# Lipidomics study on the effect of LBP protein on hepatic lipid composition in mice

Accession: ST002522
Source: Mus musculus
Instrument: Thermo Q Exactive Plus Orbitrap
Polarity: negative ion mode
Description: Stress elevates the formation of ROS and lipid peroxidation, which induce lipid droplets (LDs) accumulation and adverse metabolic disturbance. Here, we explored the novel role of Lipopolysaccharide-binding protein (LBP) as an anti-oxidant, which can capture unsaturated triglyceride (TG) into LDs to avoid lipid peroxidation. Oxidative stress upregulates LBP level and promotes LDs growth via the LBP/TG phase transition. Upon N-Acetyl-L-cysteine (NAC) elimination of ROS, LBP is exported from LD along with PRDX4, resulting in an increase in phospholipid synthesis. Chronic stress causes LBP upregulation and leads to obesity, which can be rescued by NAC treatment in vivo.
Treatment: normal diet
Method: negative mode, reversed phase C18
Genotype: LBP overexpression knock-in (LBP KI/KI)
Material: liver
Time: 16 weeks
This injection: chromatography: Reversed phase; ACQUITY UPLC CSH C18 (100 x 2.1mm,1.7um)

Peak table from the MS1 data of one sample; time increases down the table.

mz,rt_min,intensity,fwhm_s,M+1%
439.7817,19.45,4.4e4,53,-
296.2292,19.45,4.2e4,88,-
399.8698,19.47,7.2e4,92,-
252.9144,19.47,4.6e4,109,-
292.7712,19.47,4.1e4,139,-
349.8439,19.47,4.0e4,50,-
512.1631,19.50,1.7e5,147,-
250.9798,19.50,1.3e5,189,-
307.8959,19.52,1.1e5,137,-
316.9070,19.52,5.7e4,119,-
225.1477,19.52,4.7e4,71,-
334.9537,19.52,4.3e4,56,-
215.0237,19.54,6.8e4,68,-
410.8097,19.54,5.0e4,83,-
214.9885,19.54,4.5e4,19,-
297.1687,19.54,4.2e4,92,-
231.9160,19.56,2.3e5,133,-
313.8364,19.56,5.8e4,137,-
331.1741,19.56,4.1e4,7,-
590.1795,19.61,5.1e4,140,-
227.8924,19.63,1.1e5,149,-
217.9965,19.63,4.5e4,30,-
214.9501,19.66,6.2e4,183,-
262.1358,19.66,4.2e4,18,-
380.7917,19.66,3.9e4,53,-
334.7557,19.68,7.8e4,132,-
256.8610,19.68,3.9e4,60,-
506.3324,19.70,7.3e4,27,-
266.0194,19.70,4.5e4,42,-
334.1365,19.72,6.0e4,129,-
456.1292,19.72,4.6e4,37,-
349.7525,19.72,4.0e4,16,-
313.8636,19.74,2.1e5,174,-
217.8636,19.74,1.9e5,119,-
391.0916,19.77,5.8e4,76,-
272.0942,19.77,4.6e4,20,-
497.1643,19.77,3.8e4,35,-
209.0788,19.81,4.8e4,19,-
546.1784,19.84,8.9e4,83,-
248.0546,19.84,4.7e4,129,-
618.2179,19.84,4.4e4,42,-
214.9923,19.86,5.2e4,19,-
320.8365,19.86,4.9e4,139,-
327.9533,19.88,4.8e4,140,-
273.1325,19.88,4.6e4,174,-
313.8224,19.90,5.9e4,119,-
301.0388,19.90,5.5e4,37,-
269.8395,19.90,4.6e4,19,-
360.7343,19.93,4.4e4,16,-
436.8923,19.93,3.9e4,8,-
215.8666,19.95,2.5e5,136,-
264.0283,19.95,2.3e5,149,-
317.9633,19.95,9.2e4,157,-
286.8596,19.95,6.5e4,53,-
225.8955,19.97,3.2e5,162,-
513.3401,19.97,7.5e4,22,-
459.0787,19.97,5.4e4,80,-
210.9500,19.97,4.0e4,60,-
219.8606,19.97,4.0e4,65,-
297.7733,19.99,8.8e4,98,-
205.9864,19.99,5.5e4,171,-
939.6251,19.99,3.9e4,10,-
545.1840,20.02,4.5e4,90,-
349.8439,20.02,4.5e4,41,-
985.6301,20.02,3.9e4,22,-
526.2152,20.04,5.2e4,103,-
401.1202,20.06,1.2e5,199,-
488.8252,20.06,5.2e4,115,-
447.6383,20.08,1.4e5,22,-
500.8236,20.08,1.3e5,58,-
381.8233,20.08,1.1e5,140,-
594.9602,20.08,9.5e4,73,-
456.8759,20.08,4.2e4,34,-
361.8699,20.11,7.0e4,31,-
378.7950,20.11,6.3e4,19,-
417.8307,20.13,5.8e4,94,-
221.9009,20.15,7.9e4,140,-
214.9924,20.15,5.9e4,19,-
744.9494,20.15,4.9e4,35,-
332.0156,20.15,4.7e4,143,-
289.8884,20.18,8.9e4,121,-
544.9631,20.18,6.2e4,31,-
355.7032,20.18,5.4e4,82,-
316.0341,20.18,5.3e4,144,-
207.1008,20.18,3.9e4,10,-
300.9179,20.20,5.3e4,68,-
236.9273,20.20,4.7e4,19,-
313.8785,20.20,3.9e4,33,-
415.8337,20.22,7.6e4,67,-
449.8105,20.22,6.9e4,96,-
431.8538,20.22,4.7e4,33,-
406.8147,20.22,4.6e4,53,-
439.7812,20.22,4.4e4,11,-
390.8673,20.24,1.6e5,94,-
429.8570,20.24,1.2e5,105,-
208.9529,20.24,1.1e5,78,-
271.9193,20.24,1.0e5,134,-
384.8943,20.24,8.0e4,29,-
288.8565,20.24,7.5e4,12,-
215.0672,20.24,5.1e4,15,-
210.9498,20.24,4.8e4,16,-
375.7113,20.26,8.0e4,24,-
377.7083,20.26,6.5e4,19,-
495.3005,20.26,5.3e4,167,-
271.1534,20.26,3.9e4,56,-
357.8755,20.29,2.7e5,68,16
298.8853,20.29,9.3e4,45,-
827.3861,20.29,5.1e4,50,-
283.7761,20.29,4.5e4,14,-
587.2361,20.29,3.8e4,39,-
425.8626,20.31,2.1e5,26,-
208.0633,20.31,1.9e5,19,-
232.9296,20.31,1.1e5,158,-
233.9286,20.31,1.0e5,189,-
483.8212,20.31,6.0e4,20,-
1092.2988,20.31,5.2e4,30,-
452.8820,20.31,4.7e4,26,-
492.8179,20.31,4.4e4,18,-
379.0803,20.33,7.5e4,23,-
554.8366,20.33,6.2e4,24,-
517.7972,20.33,6.1e4,33,-
537.0944,20.33,5.5e4,23,-
422.8335,20.33,4.4e4,33,-
230.8980,20.33,4.4e4,48,-
493.8497,20.36,2.1e5,20,21
377.0832,20.36,2.1e5,25,-
296.8882,20.36,1.9e5,16,-
432.8623,20.36,1.5e5,14,-
364.8753,20.36,1.3e5,14,-
466.8389,20.36,1.1e5,23,-
502.8466,20.36,1.1e5,16,-
434.8596,20.36,1.0e5,16,-
388.8236,20.36,8.6e4,15,-
459.8815,20.36,8.5e4,10,-
427.8598,20.36,8.2e4,29,-
497.8441,20.36,8.0e4,44,-
218.9815,20.36,7.9e4,22,-
366.8723,20.36,7.0e4,16,-
228.9011,20.36,6.6e4,27,-
381.9562,20.36,6.1e4,22,-
565.8314,20.36,6.0e4,27,-
563.8349,20.36,5.9e4,20,-
490.8205,20.36,5.9e4,11,-
323.9070,20.36,5.8e4,45,-
308.8678,20.36,5.5e4,18,-
560.8052,20.36,5.5e4,5,-
391.8941,20.36,5.3e4,22,-
303.9113,20.36,5.0e4,103,-
558.8082,20.36,4.9e4,14,-
257.9372,20.36,4.5e4,160,-
513.0572,20.36,4.0e4,16,-
238.9299,20.38,3.3e5,29,-
371.8985,20.38,3.1e5,50,-
500.8497,20.38,1.7e5,16,-
568.8374,20.38,1.6e5,15,-
469.0182,20.38,1.5e5,22,-
561.8373,20.38,1.2e5,15,-
570.8338,20.38,9.6e4,14,-
229.8725,20.38,9.5e4,20,-
458.8644,20.38,9.4e4,11,-
416.8441,20.38,7.0e4,91,-
524.7973,20.38,5.6e4,20,-
527.8680,20.38,5.5e4,15,-
456.8106,20.38,5.3e4,33,-
633.8183,20.38,5.2e4,12,-
299.0000,20.38,4.9e4,186,-
622.8239,20.38,4.7e4,18,-
391.8687,20.38,4.7e4,110,-
326.8635,20.38,4.3e4,11,-
231.8694,20.38,4.2e4,15,-
587.6869,20.40,2.8e5,18,-
362.7340,20.40,1.3e5,15,-
392.8537,20.40,9.6e4,14,-
704.8110,20.40,9.0e4,25,-
496.7515,20.40,9.0e4,14,-
451.8649,20.40,6.6e4,15,-
484.8312,20.40,6.5e4,11,-
272.7958,20.40,6.1e4,12,-
579.2382,20.40,5.5e4,65,-
276.0502,20.40,5.4e4,18,-
322.8912,20.40,4.6e4,23,-
694.7813,20.40,3.9e4,11,-
508.0099,20.40,3.9e4,12,-
512.8751,20.42,2.5e5,26,-
523.0862,20.42,1.8e5,16,-
376.9009,20.42,1.6e5,25,-
341.1067,20.42,1.4e5,23,-
333.9359,20.42,1.3e5,33,-
470.8694,20.42,1.2e5,15,-
629.8249,20.42,1.1e5,23,-
394.8504,20.42,1.0e5,14,-
334.8954,20.42,9.0e4,15,-
330.8652,20.42,8.2e4,29,-
453.9379,20.42,7.8e4,41,-
270.7990,20.42,7.1e4,14,-
472.8663,20.42,7.0e4,11,-
364.7307,20.42,5.8e4,11,-
365.9097,20.42,5.7e4,20,-
324.8666,20.42,5.5e4,8,-
415.1066,20.42,4.8e4,16,-
756.7800,20.42,4.2e4,7,-
402.8823,20.45,3.4e5,18,-
444.8880,20.45,2.1e5,25,-
575.8606,20.45,2.0e5,23,-
308.9141,20.45,1.8e5,29,-
404.8791,20.45,1.8e5,23,32
526.8510,20.45,1.5e5,11,-
398.8522,20.45,1.4e5,22,-
537.8983,20.45,1.4e5,27,-
240.9270,20.45,1.4e5,20,-
636.8244,20.45,1.2e5,20,-
534.8261,20.45,1.2e5,20,-
412.8496,20.45,9.7e4,82,-
538.8566,20.45,8.6e4,26,-
697.8115,20.45,8.4e4,16,-
638.8217,20.45,8.3e4,14,-
840.7839,20.45,8.0e4,11,-
469.1072,20.45,7.9e4,38,-
336.8924,20.45,7.8e4,15,-
552.8184,20.45,7.0e4,24,-
511.8810,20.45,6.9e4,14,-
396.8488,20.45,6.5e4,11,-
674.8298,20.45,6.1e4,11,-
540.8537,20.45,6.1e4,8,-
738.7889,20.45,5.9e4,10,-
606.8437,20.45,5.9e4,16,-
742.8165,20.45,5.5e4,7,-
215.1634,20.45,5.4e4,134,-
701.8056,20.45,4.7e4,12,-
429.8734,20.45,4.5e4,18,-
507.8726,20.47,3.4e5,22,-
455.0991,20.47,2.2e5,20,-
401.9229,20.47,1.4e5,27,-
620.8058,20.47,7.5e4,19,-
765.7972,20.47,7.2e4,15,-
511.8499,20.47,7.1e4,31,-
608.8413,20.47,6.7e4,10,-
774.7965,20.47,6.1e4,8,-
688.7925,20.47,5.7e4,15,-
375.8755,20.47,5.6e4,23,-
720.7897,20.47,5.0e4,8,-
564.9335,20.47,4.9e4,25,-
663.8415,20.47,4.8e4,12,-
480.8370,20.47,4.6e4,23,-
360.9719,20.47,4.3e4,12,-
549.8611,20.47,4.3e4,15,-
460.8620,20.47,3.9e4,9,-
504.8620,20.49,1.1e5,48,-
602.8143,20.49,1.0e5,22,-
772.7968,20.49,9.3e4,30,-
265.9489,20.49,7.4e4,25,-
664.8252,20.49,4.2e4,10,-
643.8472,20.51,1.8e5,22,-
469.9109,20.51,1.4e5,20,-
443.8626,20.51,8.8e4,26,-
443.8943,20.51,5.1e4,15,-
908.7708,20.51,4.7e4,11,-
548.8235,20.51,4.1e4,15,-
639.8532,20.54,3.1e5,26,-
707.8402,20.54,2.6e5,26,-
918.8013,20.54,2.0e5,15,-
504.8804,20.54,1.3e5,23,-
475.8835,20.54,1.3e5,23,-
605.8846,20.54,1.2e5,23,-
679.8448,20.54,1.2e5,25,-
673.8699,20.54,1.1e5,16,-
741.8535,20.54,1.1e5,22,-
911.8010,20.54,8.5e4,18,-
670.8014,20.54,8.1e4,20,-
630.8813,20.54,6.1e4,15,-
806.7732,20.54,4.6e4,12,-
782.8270,20.56,3.3e5,20,-
775.8266,20.56,1.9e5,20,-
711.8346,20.56,1.5e5,19,-
779.8212,20.56,1.5e5,18,-
784.8267,20.56,1.4e5,20,-
852.8133,20.56,1.3e5,15,-
747.8321,20.56,1.1e5,20,51
844.7991,20.56,9.3e4,29,-
611.8582,20.56,7.9e4,31,-
979.7873,20.56,7.2e4,12,-
248.9510,20.56,6.7e4,19,-
732.8134,20.56,6.6e4,19,-
838.7804,20.56,6.4e4,11,-
694.8574,20.56,4.7e4,12,-
800.8067,20.56,4.7e4,23,-
528.8489,20.56,4.6e4,16,-
1064.8045,20.58,1.8e5,12,-
719.8547,20.58,1.3e5,20,-
847.8083,20.58,1.3e5,16,-
543.8706,20.58,1.0e5,26,-
838.8470,20.58,9.6e4,22,-
815.8192,20.58,8.1e4,22,83
1074.7609,20.58,7.6e4,18,-
693.8500,20.58,5.7e4,20,-
906.8354,20.58,5.6e4,16,-
501.8591,20.58,4.9e4,43,-
850.8143,20.61,2.4e5,19,-
866.7959,20.61,2.2e5,19,30
332.9198,20.61,2.1e5,33,-
648.8512,20.61,2.0e5,22,-
594.8514,20.61,1.7e5,22,-
1012.7922,20.61,1.4e5,18,-
826.8503,20.61,1.4e5,7,-
758.8621,20.61,1.3e5,9,-
986.7887,20.61,1.3e5,14,-
606.8687,20.61,1.1e5,19,-
1006.7747,20.61,1.1e5,19,-
1132.7910,20.61,9.7e4,18,-
1080.7786,20.61,9.1e4,14,-
572.8699,20.61,9.1e4,22,-
343.9926,20.61,8.5e4,23,-
797.8343,20.61,8.1e4,5,-
538.8796,20.61,8.1e4,23,-
834.8407,20.61,7.9e4,10,-
883.8064,20.61,7.9e4,19,-
877.8265,20.61,7.3e4,19,-
655.8268,20.61,6.9e4,33,-
865.8229,20.61,6.9e4,14,-
431.9273,20.61,5.7e4,32,-
1054.7767,20.61,5.5e4,15,-
729.8469,20.61,5.2e4,14,-
758.8259,20.61,4.9e4,14,-
996.8185,20.63,3.3e5,14,19
634.8871,20.63,2.3e5,23,37
934.7837,20.63,1.7e5,19,-
301.5405,20.63,1.5e5,11,-
990.8006,20.63,1.4e5,19,-
766.8514,20.63,1.1e5,15,-
843.8137,20.63,1.1e5,25,-
1058.7880,20.63,8.7e4,18,-
447.9063,20.63,7.5e4,55,-
920.8010,20.63,7.5e4,23,-
932.7688,20.63,6.7e4,22,-
753.8507,20.63,6.4e4,7,-
567.9018,20.63,6.2e4,25,-
829.8248,20.63,6.1e4,11,-
742.8475,20.63,6.1e4,18,-
996.7594,20.63,5.9e4,25,-
1138.7396,20.63,5.5e4,10,-
363.8736,20.63,5.5e4,8,-
727.8434,20.63,5.3e4,15,-
386.1281,20.63,4.1e4,12,-
798.8085,20.65,2.1e5,22,-
944.8049,20.65,1.8e5,18,-
526.8649,20.65,1.7e5,26,-
938.7874,20.65,1.6e5,22,52
692.8507,20.65,1.4e5,25,-
318.9501,20.65,1.1e5,27,-
515.8931,20.65,9.7e4,34,-
651.8674,20.65,9.6e4,27,57
1070.7585,20.65,8.5e4,20,-
698.8659,20.65,8.3e4,15,-
915.7938,20.65,7.9e4,18,-
761.8363,20.65,6.5e4,9,-
892.7923,20.65,6.5e4,23,-
674.8581,20.65,5.7e4,16,-
960.7804,20.65,5.6e4,11,-
830.8278,20.65,5.2e4,12,-
1126.7700,20.65,5.2e4,12,-
400.9066,20.67,3.4e5,30,-
802.8124,20.67,3.3e5,22,25
876.8178,20.67,3.0e5,18,-
854.8258,20.67,2.9e5,22,26
322.9021,20.67,2.3e5,41,-
870.7991,20.67,2.2e5,19,33
730.8205,20.67,2.2e5,26,-
662.8343,20.67,2.1e5,29,-
690.8750,20.67,1.2e5,15,-
929.8350,20.67,9.5e4,15,-
364.9360,20.67,9.0e4,37,-
470.8927,20.67,7.7e4,14,-
886.7735,20.67,7.5e4,21,-
696.8567,20.67,7.4e4,32,-
740.7803,20.67,7.1e4,25,-
988.7883,20.67,6.9e4,9,-
596.8369,20.67,6.8e4,25,-
587.8402,20.67,6.7e4,38,-
496.9461,20.67,6.5e4,26,-
463.8780,20.67,6.4e4,27,-
540.9011,20.67,5.7e4,22,-
248.0548,20.67,5.2e4,9,-
936.7796,20.67,4.9e4,11,-
746.7965,20.67,4.8e4,19,-
568.8987,20.67,4.8e4,16,-
732.8568,20.67,4.5e4,14,-
317.9491,20.70,2.9e5,26,-
922.8133,20.70,2.1e5,18,28
702.8741,20.70,1.9e5,25,-
770.8608,20.70,1.6e5,19,-
1002.7714,20.70,1.1e5,22,-
744.8594,20.70,8.4e4,16,-
814.7851,20.70,8.0e4,12,-
494.6143,20.70,7.6e4,33,-
896.8111,20.70,7.5e4,22,-
492.6137,20.70,7.4e4,51,-
1018.7455,20.70,7.0e4,12,-
831.8282,20.70,6.8e4,11,-
499.9143,20.70,6.3e4,30,-
500.9112,20.70,5.5e4,26,-
